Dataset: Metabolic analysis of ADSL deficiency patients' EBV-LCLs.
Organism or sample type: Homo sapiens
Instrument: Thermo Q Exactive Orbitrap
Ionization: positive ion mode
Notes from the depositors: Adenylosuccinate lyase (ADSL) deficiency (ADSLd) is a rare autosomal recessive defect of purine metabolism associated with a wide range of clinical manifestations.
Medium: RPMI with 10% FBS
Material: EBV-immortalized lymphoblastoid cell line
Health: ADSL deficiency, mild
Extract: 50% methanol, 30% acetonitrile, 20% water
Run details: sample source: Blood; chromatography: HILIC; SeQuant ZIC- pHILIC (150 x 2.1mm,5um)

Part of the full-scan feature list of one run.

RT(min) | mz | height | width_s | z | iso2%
4.02 | 225.148 | 7.3e4 | 26 | - | -
4.04 | 214.006 | 1.9e5 | 36 | - | -
4.04 | 120.066 | 7.9e4 | 35 | - | -
4.04 | 186.185 | 7.7e4 | 9 | - | -
4.04 | 214.253 | 7.3e4 | 15 | - | -
4.06 | 262.165 | 4.8e5 | 20 | - | -
4.06 | 139.050 | 1.2e5 | 24 | - | -
4.08 | 234.145 | 3.1e5 | 16 | - | -
4.08 | 76.076 | 2.7e5 | 15 | - | -
4.08 | 201.124 | 2.6e5 | 33 | - | -
4.08 | 183.113 | 1.6e5 | 21 | - | -
4.08 | 201.087 | 1.3e5 | 34 | - | -
4.08 | 110.071 | 9.4e4 | 34 | - | -
4.08 | 224.186 | 8.1e4 | 19 | - | -
4.10 | 168.066 | 1.2e5 | 11 | - | -
4.10 | 483.408 | 9.7e4 | 18 | - | -
4.12 | 245.150 | 1.1e5 | 50 | - | -
4.12 | 113.048 | 9.4e4 | 11 | - | -
4.14 | 263.061 | 1.1e5 | 24 | - | -
4.14 | 179.049 | 8.3e4 | 25 | - | -
4.14 | 288.144 | 7.9e4 | 15 | - | -
4.14 | 147.055 | 7.6e4 | 34 | - | -
4.16 | 455.188 | 3.0e5 | 11 | 1 | -
4.16 | 461.168 | 1.8e5 | 14 | - | -
4.16 | 266.054 | 1.2e5 | 11 | - | -
4.16 | 237.123 | 8.5e4 | 9 | - | -
4.16 | 171.103 | 7.7e4 | 18 | - | -
4.18 | 262.124 | 1.3e5 | 29 | - | -
4.18 | 343.049 | 8.5e4 | 6 | - | -
4.18 | 268.154 | 8.5e4 | 38 | - | -
4.18 | 781.636 | 8.0e4 | 30 | - | -
4.18 | 546.487 | 7.6e4 | 35 | - | -
4.21 | 164.092 | 2.4e5 | 14 | - | -
4.21 | 184.061 | 2.1e5 | 30 | - | -
4.21 | 132.086 | 2.0e5 | 11 | - | -
4.21 | 132.094 | 1.2e5 | 19 | - | -
4.21 | 209.069 | 8.4e4 | 16 | - | -
4.23 | 211.069 | 3.8e5 | 26 | - | -
4.23 | 132.098 | 3.5e5 | 14 | - | -
4.23 | 328.160 | 1.4e5 | 14 | - | -
4.23 | 237.170 | 9.7e4 | 30 | - | -
4.25 | 370.234 | 5.3e5 | 15 | 1 | -
4.25 | 106.086 | 4.7e5 | 16 | - | -
4.25 | 132.097 | 4.0e5 | 16 | - | -
4.25 | 132.106 | 3.4e5 | 13 | - | -
4.25 | 192.024 | 2.6e5 | 30 | - | -
4.25 | 212.084 | 2.0e5 | 26 | - | -
4.25 | 212.105 | 1.9e5 | 24 | - | -
4.25 | 132.143 | 1.2e5 | 14 | - | -
4.25 | 132.111 | 1.2e5 | 11 | - | -
4.25 | 343.189 | 1.2e5 | 13 | - | -
4.25 | 462.096 | 9.7e4 | 10 | - | -
4.27 | 132.109 | 1.8e5 | 11 | - | -
4.27 | 117.102 | 1.2e5 | 19 | - | -
4.27 | 225.148 | 7.6e4 | 7 | - | -
4.29 | 250.051 | 5.7e5 | 89 | - | -
4.29 | 132.118 | 2.7e5 | 10 | - | -
4.29 | 445.165 | 2.6e5 | 87 | - | -
4.29 | 135.102 | 2.4e5 | 170 | - | -
4.29 | 196.080 | 1.7e5 | 41 | - | -
4.29 | 244.079 | 8.5e4 | 16 | - | -
4.31 | 176.066 | 2.2e5 | 11 | - | -
4.31 | 205.119 | 1.8e5 | 11 | - | -
4.31 | 514.312 | 1.6e5 | 14 | - | -
4.31 | 732.552 | 9.4e4 | 23 | - | -
4.35 | 204.131 | 7.5e5 | 16 | - | -
4.35 | 204.148 | 1.5e5 | 11 | - | -
4.35 | 190.090 | 1.1e5 | 25 | - | -
4.37 | 204.095 | 4.4e5 | 8 | - | -
4.37 | 204.155 | 3.2e5 | 11 | - | -
4.37 | 145.050 | 2.9e5 | 20 | - | -
4.37 | 98.984 | 2.6e5 | 19 | - | -
4.37 | 85.027 | 2.5e5 | 8 | - | -
4.37 | 85.028 | 2.0e5 | 14 | - | -
4.37 | 204.106 | 1.7e5 | 20 | - | -
4.37 | 101.107 | 1.4e5 | 8 | - | -
4.37 | 194.048 | 1.4e5 | 14 | - | -
4.37 | 226.180 | 1.1e5 | 10 | - | -
4.37 | 218.110 | 1.0e5 | 21 | - | -
4.37 | 140.071 | 9.8e4 | 8 | - | -
4.37 | 214.144 | 8.1e4 | 16 | - | -
4.39 | 141.066 | 6.2e5 | 34 | - | -
4.39 | 204.087 | 2.9e5 | 14 | - | -
4.39 | 204.139 | 2.5e5 | 20 | - | -
4.39 | 315.158 | 2.3e5 | 66 | - | -
4.39 | 106.050 | 1.8e5 | 26 | - | -
4.39 | 204.142 | 1.7e5 | 13 | - | -
4.39 | 204.159 | 1.5e5 | 18 | - | -
4.39 | 105.954 | 1.0e5 | 6 | - | -
4.39 | 165.102 | 8.9e4 | 48 | - | -
4.39 | 224.186 | 7.6e4 | 19 | - | -
4.41 | 205.121 | 4.2e5 | 11 | - | -
4.41 | 118.080 | 2.8e5 | 25 | - | -
4.41 | 209.092 | 2.6e5 | 15 | - | -
4.41 | 256.175 | 1.6e5 | 9 | - | -
4.41 | 226.068 | 1.4e5 | 21 | - | -
4.41 | 406.222 | 8.5e4 | 15 | - | -
4.41 | 117.091 | 8.5e4 | 23 | - | -
4.43 | 148.060 | 5.2e5 | 28 | - | -
4.43 | 251.000 | 4.1e5 | 271 | - | -
